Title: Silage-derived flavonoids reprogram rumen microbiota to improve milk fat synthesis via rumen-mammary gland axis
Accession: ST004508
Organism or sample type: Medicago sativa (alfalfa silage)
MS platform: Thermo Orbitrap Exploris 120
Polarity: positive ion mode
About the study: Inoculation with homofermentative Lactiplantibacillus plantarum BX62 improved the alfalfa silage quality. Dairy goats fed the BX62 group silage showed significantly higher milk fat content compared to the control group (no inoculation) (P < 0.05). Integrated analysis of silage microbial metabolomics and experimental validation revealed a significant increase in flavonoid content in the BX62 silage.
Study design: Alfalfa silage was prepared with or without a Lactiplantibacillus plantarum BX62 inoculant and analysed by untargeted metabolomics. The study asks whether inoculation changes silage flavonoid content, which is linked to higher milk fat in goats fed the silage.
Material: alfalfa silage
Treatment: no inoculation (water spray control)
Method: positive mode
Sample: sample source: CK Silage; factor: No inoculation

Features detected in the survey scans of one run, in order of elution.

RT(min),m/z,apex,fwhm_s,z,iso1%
5.36,389.3416,5.1e6,3,1,27
5.36,512.5041,4.8e6,4,1,33
5.36,533.2546,4.3e6,3,-,-
5.36,555.4405,4.1e6,3,1,38
5.36,584.4212,3.8e6,4,-,-
5.36,566.4622,3.7e6,3,1,37
5.36,605.5138,3.4e6,3,1,51
5.36,691.3493,3.1e6,4,1,38
5.36,607.2557,3.1e6,3,1,40
5.36,540.5357,2.9e6,5,1,37
5.36,827.5464,2.8e6,3,1,60
5.36,569.4928,2.8e6,3,-,-
5.36,305.2472,2.5e6,3,-,-
5.36,347.2582,2.5e6,4,-,-
5.36,404.3520,2.4e6,2,-,-
5.36,503.4102,2.2e6,3,1,43
5.36,761.5860,2.2e6,4,1,53
5.36,439.3575,2.2e6,3,-,-
5.36,681.2131,2.1e6,3,-,-
5.36,609.2712,2.1e6,3,-,-
5.36,755.5213,2.1e6,4,1,39
5.36,271.0600,1.8e6,3,-,-
5.36,571.4165,1.7e6,2,-,-
5.36,596.4681,1.6e6,3,-,-
5.36,565.5667,1.5e6,2,-,-
5.36,566.4113,1.5e6,4,-,-
5.36,382.2951,1.5e6,2,-,-
5.36,321.2420,1.2e6,4,-,-
5.36,263.2368,1.2e6,4,-,-
5.36,565.4626,1.2e6,4,-,-
5.36,779.5958,1.2e6,4,-,-
5.36,536.5039,9.5e6,3,1,39
5.36,619.3281,7.4e6,3,1,41
5.36,409.3464,5.6e6,3,1,30
5.36,307.2631,5.4e6,4,1,20
5.36,589.5189,4.8e6,3,1,39
5.36,405.3364,4.3e6,3,1,28
5.36,549.2516,4.0e6,3,1,36
5.36,554.5162,3.1e6,4,1,38
5.36,747.6067,2.8e6,4,-,-
5.36,594.5110,2.7e6,3,1,51
5.36,474.3798,2.7e6,2,1,47
5.36,970.7829,2.7e6,3,1,68
5.36,618.5094,2.6e6,3,-,-
5.36,295.2265,2.5e6,3,-,-
5.36,571.5094,2.5e6,3,1,42
5.36,518.4928,2.3e6,3,1,41
5.36,519.4039,2.3e6,2,1,44
5.36,356.3160,2.3e6,3,-,-
5.36,365.2683,2.3e6,4,-,-
5.36,538.5191,2.2e6,4,1,40
5.36,553.4991,2.1e6,2,-,-
5.36,782.5693,2.0e6,4,1,58
5.36,423.3623,2.0e6,3,-,-
5.36,325.3213,1.8e6,2,-,-
5.36,547.2697,1.8e6,5,-,-
5.36,764.6079,1.7e6,4,-,-
5.36,274.2741,1.6e6,5,-,-
5.36,309.2789,1.6e6,4,-,-
5.36,596.4166,1.6e6,3,-,-
5.36,616.4938,1.4e6,5,-,-
5.36,181.1221,1.4e6,4,-,-
5.36,563.5037,1.4e6,5,-,-
5.36,381.3362,1.4e6,3,-,-
5.36,175.1479,1.4e6,4,-,-
5.36,622.5408,1.4e6,4,-,-
5.36,565.5199,1.3e6,3,-,-
5.37,419.3731,9.6e6,3,1,25
5.37,436.3995,7.8e6,3,1,26
5.37,593.5979,6.7e6,1,1,38
5.37,275.2004,5.8e6,4,1,23
5.37,441.3548,5.6e6,3,1,24
5.37,277.2161,5.5e6,3,1,19
5.37,279.2318,5.1e6,3,1,24
5.37,293.2109,4.1e6,3,1,21
5.37,679.3486,3.8e6,4,1,44
5.37,711.3536,3.4e6,3,1,47
5.37,436.3421,3.2e6,2,1,32
5.37,904.6927,3.0e6,3,1,58
5.37,748.6123,2.8e6,4,1,51
5.37,291.1952,2.3e6,4,-,-
5.37,477.4106,2.1e6,3,-,-
5.37,525.4310,1.8e6,3,-,-
5.37,472.4148,1.7e6,3,-,-
5.37,189.0908,1.7e6,5,-,-
5.37,763.6025,1.7e6,4,-,-
5.37,730.5363,1.6e6,6,-,-
5.37,291.2677,1.4e6,3,-,-
5.37,745.5927,1.4e6,4,1,74
5.37,766.6242,1.4e6,3,-,-
5.37,149.0231,1.3e6,1,-,-
5.37,601.4828,1.3e6,4,-,-
5.37,594.4940,1.3e6,4,1,59
5.37,235.1690,1.2e6,4,-,-
5.37,471.3834,5.8e6,2,1,43
5.37,585.4875,4.8e6,4,1,42
5.37,469.3680,4.1e6,3,1,30
5.37,847.4992,1.9e6,4,1,56
5.37,311.2954,1.8e6,2,-,-
5.37,606.5459,1.5e6,4,-,-
5.37,537.4868,1.4e6,6,1,41
5.37,384.3474,1.4e6,3,-,-
5.37,443.3888,1.2e6,2,-,-
5.38,360.3258,4.8e6,2,1,26
5.38,547.4354,3.7e6,2,1,34
5.38,634.5767,3.1e6,4,1,49
5.38,564.4622,2.1e6,3,-,-
5.38,521.4203,2.0e6,2,-,-
5.38,72.1494,1.8e6,2,-,-
5.38,632.5602,1.7e6,4,1,41
5.38,630.5459,1.3e6,3,-,-
5.39,377.3050,5.6e6,3,1,29
5.39,791.4373,5.1e6,3,1,47
5.39,592.4946,3.6e6,3,1,41
5.39,505.4264,1.5e6,5,-,-
5.39,865.6232,1.5e6,3,-,-
5.39,550.4702,1.5e6,1,1,52
5.39,599.4101,1.5e6,6,-,-
5.39,527.3915,1.4e6,3,-,-
5.39,522.4389,1.3e6,2,-,-
5.39,843.6381,1.2e6,3,-,-
5.39,860.6666,4.8e6,3,1,53
5.39,562.2926,3.6e6,2,-,-
5.39,561.2862,3.5e6,3,-,-
5.40,613.4836,3.6e6,3,1,45
5.40,549.4531,3.3e6,4,-,-
5.40,420.4051,2.0e6,3,-,-
5.40,457.3313,1.7e6,13,-,-
5.40,531.4403,1.7e6,3,-,-
5.40,799.6107,1.7e6,3,-,-
5.40,727.4198,1.7e6,2,1,73
5.40,548.2761,1.4e6,3,-,-
5.40,816.6401,8.2e6,2,1,45
5.40,821.5950,2.3e6,2,1,40
5.40,1125.5950,2.1e6,2,1,90
5.40,319.2994,1.6e6,3,-,-
5.40,595.4717,1.3e6,4,-,-
5.40,844.6771,1.3e6,2,-,-
5.40,392.3740,1.2e6,2,-,-
5.40,756.5582,1.2e6,6,-,-
5.41,607.5291,6.5e6,7,1,38
5.41,777.4211,2.9e6,3,1,54
5.41,375.3469,2.3e6,3,1,28
5.41,386.3413,2.1e6,3,1,25
5.41,687.3911,1.9e6,3,1,45
5.41,415.3568,1.8e6,4,-,-
5.42,772.6141,7.0e6,3,1,50
5.42,578.5140,5.9e6,6,1,36
5.42,611.4676,3.7e6,3,1,42
5.42,777.5714,2.2e6,3,1,44
5.42,328.2845,1.9e6,4,1,23
5.42,755.5874,1.8e6,2,-,-
5.42,803.4759,1.4e6,3,1,52
5.42,800.6484,1.2e6,2,1,59
5.42,688.4991,3.1e6,19,-,-
5.42,411.3621,2.7e6,9,1,32
5.42,627.4627,1.7e6,3,1,41
5.42,393.3513,1.6e6,7,-,-
5.43,377.3202,4.2e6,3,1,30
5.44,351.2682,7.5e6,3,1,25
5.44,473.3177,2.3e6,3,1,32
5.44,685.4797,1.6e6,18,1,47
5.44,75.0401,1.5e6,3,-,-
5.44,728.5882,6.0e6,3,1,43
5.44,550.4170,4.2e6,4,-,-
5.44,805.4894,3.5e6,3,1,50
5.44,368.3159,2.0e6,4,-,-
5.44,503.3364,1.9e6,13,1,33
5.44,733.5453,1.9e6,3,1,38
5.44,711.5603,1.8e6,3,1,39
5.44,715.5269,1.5e6,14,1,44
5.45,73.7068,2.8e6,3,-,-
5.45,577.5184,2.0e6,11,-,-
5.45,575.4677,1.3e6,5,-,-
5.46,356.3159,1.0e7,4,1,22
5.46,684.5621,5.1e6,3,1,38
5.46,556.5312,2.9e6,3,1,54
5.46,479.3726,2.8e6,3,1,29
5.46,667.5353,2.3e6,3,1,33
5.46,689.5123,2.3e6,6,1,36
5.46,461.3627,2.2e6,7,1,31
5.46,598.4835,2.1e6,4,1,29
5.46,508.4370,1.5e6,3,1,31
5.46,633.3441,1.4e6,3,1,40
5.46,803.4367,1.3e6,5,1,49
5.46,314.2689,1.3e6,5,-,-
5.46,441.3939,1.2e6,3,1,30
5.46,712.5958,1.2e6,3,1,45
5.46,573.4512,1.2e6,5,1,40
5.47,687.4957,7.1e6,15,-,-
5.47,428.3160,6.0e6,4,1,29
5.47,582.4884,3.0e6,3,1,38
5.47,557.4559,2.0e6,3,1,37
5.47,643.4934,1.9e6,4,1,43
5.47,596.5259,1.7e6,2,1,32
5.47,717.4027,1.3e6,4,1,46
5.47,489.3945,1.2e6,3,-,-
5.48,475.3782,5.7e6,3,1,32
5.48,377.2836,5.0e6,3,1,28
5.48,416.3642,1.6e6,4,1,31
